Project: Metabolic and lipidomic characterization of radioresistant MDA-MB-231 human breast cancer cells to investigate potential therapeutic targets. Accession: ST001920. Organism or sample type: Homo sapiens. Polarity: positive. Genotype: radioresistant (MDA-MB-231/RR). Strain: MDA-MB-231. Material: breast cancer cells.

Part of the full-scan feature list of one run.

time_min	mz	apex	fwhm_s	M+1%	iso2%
1.69	816.9	3.2e4	8	-	-
1.69	624.8	3.1e4	2	-	-
1.69	609.7	3.1e4	7	-	-
1.69	608.5	2.8e4	2	-	-
1.69	641.1	2.6e4	1	-	-
1.69	593.3	2.5e4	2	-	-
1.69	826.0	2.4e4	3	-	-
1.69	704.3	2.4e4	1	-	-
1.69	579.6	2.2e4	2	-	-
1.69	657.3	2.1e4	3	-	-
1.69	773.6	1.8e4	1	-	-
1.69	670.9	1.8e4	1	-	-
1.69	469.9	1.8e4	4	-	-
1.69	1034.8	1.7e4	1	-	-
1.69	522.5	1.6e4	3	-	-
1.69	580.2	1.6e4	3	-	-
1.69	702.0	1.6e4	3	-	-
1.69	591.9	1.6e4	4	-	-
1.69	584.5	3.2e4	1	-	-
1.69	585.8	2.8e4	2	-	-
1.69	759.1	2.7e4	1	-	-
1.69	595.4	2.4e4	2	-	-
1.69	600.1	2.4e4	4	-	-
1.69	586.8	2.2e4	2	-	-
1.69	656.9	1.8e4	3	-	-
1.69	484.8	1.7e4	3	-	-
1.69	578.0	2.3e4	1	-	-
1.69	1037.5	1.7e4	1	-	-
1.69	775.5	1.6e4	2	-	-
1.69	608.8	3.4e4	2	-	-
1.69	784.7	3.3e4	3	-	-
1.69	895.6	3.3e4	5	-	-
1.69	734.5	3.2e4	1	-	-
1.69	799.7	3.2e4	8	-	-
1.69	592.7	3.1e4	2	-	-
1.69	809.2	3.0e4	4	-	-
1.69	799.0	2.9e4	4	-	-
1.69	783.9	2.9e4	1	-	-
1.69	720.5	2.9e4	2	-	-
1.69	815.7	2.5e4	1	-	-
